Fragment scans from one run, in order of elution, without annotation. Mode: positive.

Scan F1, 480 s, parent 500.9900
strong (>30%): 104.992 268.998 186.995
medium (5-30%): 254.982 172.979
weak (<5%): 90.977 418.988 351.001

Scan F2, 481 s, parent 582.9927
strong (>30%): 104.992 186.995 268.998
medium (5-30%): 254.982 433.004 418.989 172.979 351.000
weak (<5%): 90.977 336.987

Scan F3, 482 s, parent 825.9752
strong (>30%): 104.992 268.998 316.920 186.995 128.953
medium (5-30%): 234.917 398.923 292.960 480.928
weak (<5%): 562.928 433.003

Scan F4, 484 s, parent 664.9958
strong (>30%): 104.992 186.995 268.998 433.003
medium (5-30%): 254.982 418.988 500.991 351.001 172.979 128.953 336.984 208.061
weak (<5%): 515.004 90.977

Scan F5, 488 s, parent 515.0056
strong (>30%): 268.998 104.992 186.995 128.953
medium (5-30%): 351.008 433.006 321.986
weak (<5%): 134.019

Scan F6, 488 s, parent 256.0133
strong (>30%): 134.019
medium (5-30%): 62.982 174.011

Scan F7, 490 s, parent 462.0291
strong (>30%): 134.019 128.953 298.024
medium (5-30%): 351.012 216.021

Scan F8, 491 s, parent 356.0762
strong (>30%): 134.019
medium (5-30%): 245.048 356.077

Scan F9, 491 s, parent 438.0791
strong (>30%): 134.019 356.077
medium (5-30%): 245.048 327.051

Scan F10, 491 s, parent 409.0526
strong (>30%): 134.019 327.051
medium (5-30%): 245.048
weak (<5%): 216.021 214.006 207.243

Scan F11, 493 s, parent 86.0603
strong (>30%): 68.050 86.060
medium (5-30%): 58.066

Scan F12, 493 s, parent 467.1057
strong (>30%): 134.019 356.077
medium (5-30%): 245.048 128.953
weak (<5%): 214.057 176.040

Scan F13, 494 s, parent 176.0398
strong (>30%): 134.019
medium (5-30%): 176.040 86.993 158.030 62.982
weak (<5%): 143.006

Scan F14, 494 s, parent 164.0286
strong (>30%): 120.003 62.982 164.029

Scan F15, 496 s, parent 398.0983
strong (>30%): 176.041 128.953 134.018 287.070
medium (5-30%): 371.925 149.023 398.100 158.030
weak (<5%): 124.082 220.265 254.241

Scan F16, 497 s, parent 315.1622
strong (>30%): 184.094 125.021
medium (5-30%): 154.083
weak (<5%): 208.121

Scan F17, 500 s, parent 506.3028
strong (>30%): 184.094 345.198
medium (5-30%): 125.021
weak (<5%): 506.303

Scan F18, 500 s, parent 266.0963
strong (>30%): 184.094 125.021
medium (5-30%): 128.953

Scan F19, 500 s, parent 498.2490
strong (>30%): 184.094 337.145 176.040 125.021
medium (5-30%): 345.198 308.107 134.019
weak (<5%): 498.250 128.953 164.029

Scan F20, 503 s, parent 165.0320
strong (>30%): 142.035 62.982 119.019 165.033 121.007 120.003
medium (5-30%): 106.047 101.009 105.043 60.081 61.085 124.024 160.045
weak (<5%): 137.029 123.044 55.904 134.987 104.042

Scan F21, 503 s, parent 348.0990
strong (>30%): 128.953 184.094
medium (5-30%): 206.780 125.021 265.959
weak (<5%): 147.002 103.062 77.088

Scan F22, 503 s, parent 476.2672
strong (>30%): 128.953
medium (5-30%): 184.094 206.887 334.969 345.200 89.060
weak (<5%): 125.022 147.002 444.821

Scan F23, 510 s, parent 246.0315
strong (>30%): 164.029 120.003
medium (5-30%): 220.004 62.982
weak (<5%): 212.204 223.990

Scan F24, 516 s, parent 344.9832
strong (>30%): 104.992 262.981
medium (5-30%): 207.907 344.983 128.954
weak (<5%): 184.094 180.979 242.118 57.974

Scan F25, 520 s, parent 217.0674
strong (>30%): 217.068
medium (5-30%): 120.003
weak (<5%): 84.081 211.038 189.232

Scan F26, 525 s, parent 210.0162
strong (>30%): 146.019
medium (5-30%): 117.988 210.017
weak (<5%): 77.969

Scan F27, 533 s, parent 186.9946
strong (>30%): 104.993
medium (5-30%): 88.022
weak (<5%): 83.086

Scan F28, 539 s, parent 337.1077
strong (>30%): 191.040
medium (5-30%): 209.038 210.769 319.084 320.698
weak (<5%): 80.062 316.200 147.931

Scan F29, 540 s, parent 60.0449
strong (>30%): 60.045
medium (5-30%): 60.081 60.064

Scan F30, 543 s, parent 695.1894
strong (>30%): 191.040 527.141
medium (5-30%): 359.090 381.072
weak (<5%): 549.124 695.193 173.029

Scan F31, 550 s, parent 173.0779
strong (>30%): 173.078
medium (5-30%): 74.913 91.035 72.910

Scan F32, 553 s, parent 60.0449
strong (>30%): 60.045 60.064
medium (5-30%): 60.081

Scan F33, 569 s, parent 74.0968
strong (>30%): 74.097
medium (5-30%): 56.050
weak (<5%): 57.034 57.053 57.045

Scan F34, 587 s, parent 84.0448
strong (>30%): 84.045 56.050
weak (<5%): 51.920

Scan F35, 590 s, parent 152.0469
strong (>30%): 152.047 58.066 59.074
weak (<5%): 54.989

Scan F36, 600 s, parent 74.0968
strong (>30%): 74.097
medium (5-30%): 56.050 57.034
weak (<5%): 57.045 57.053 52.535

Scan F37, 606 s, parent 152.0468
strong (>30%): 152.047 58.066 59.074

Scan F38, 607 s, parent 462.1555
strong (>30%): 462.156
medium (5-30%): 333.114 206.856 162.050 363.084 444.144 317.082
weak (<5%): 226.742 195.172

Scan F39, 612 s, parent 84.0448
strong (>30%): 84.045 56.050
weak (<5%): 67.127 81.400

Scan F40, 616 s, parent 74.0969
strong (>30%): 74.097
medium (5-30%): 56.050
weak (<5%): 57.045 57.034 64.084 64.060

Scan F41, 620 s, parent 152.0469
strong (>30%): 152.047 58.066
medium (5-30%): 59.074
weak (<5%): 107.049 84.877 74.103 124.076

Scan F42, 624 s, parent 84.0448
strong (>30%): 84.045
medium (5-30%): 56.050
weak (<5%): 71.851 59.551 69.796

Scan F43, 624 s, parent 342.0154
strong (>30%): 342.015
medium (5-30%): 220.996 189.024 174.013 223.012 254.982 189.877 252.971 165.990

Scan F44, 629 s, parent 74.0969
strong (>30%): 74.097
medium (5-30%): 56.050 57.034
weak (<5%): 57.054 64.135 70.017 50.736

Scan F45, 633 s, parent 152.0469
strong (>30%): 152.047 58.066 59.074
weak (<5%): 124.076 135.066 124.087 135.054 65.962

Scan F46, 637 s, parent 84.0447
strong (>30%): 84.045 56.050

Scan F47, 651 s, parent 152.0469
strong (>30%): 152.047 74.024 58.066 59.074

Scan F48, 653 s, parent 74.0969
strong (>30%): 74.097
medium (5-30%): 56.050 57.034
weak (<5%): 57.045 61.561 61.227

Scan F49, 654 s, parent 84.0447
strong (>30%): 84.045 56.050
weak (<5%): 79.207 63.097 55.256 52.352 55.814 69.290

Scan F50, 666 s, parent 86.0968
strong (>30%): 86.097
medium (5-30%): 69.070
weak (<5%): 58.066 68.050 69.034

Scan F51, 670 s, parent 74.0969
strong (>30%): 74.097
medium (5-30%): 56.050 57.034
weak (<5%): 57.045 57.053 61.240

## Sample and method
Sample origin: Homo sapiens
Instrument: Q-Exactive HF
Study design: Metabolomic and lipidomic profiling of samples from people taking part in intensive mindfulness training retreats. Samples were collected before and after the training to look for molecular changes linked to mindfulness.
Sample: treatment: before mindfulness training (control); time: before training
Dataset: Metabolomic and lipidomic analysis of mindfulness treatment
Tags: Metabolomics, lipidomics, LC-MS, mindfulness meditation
MassIVE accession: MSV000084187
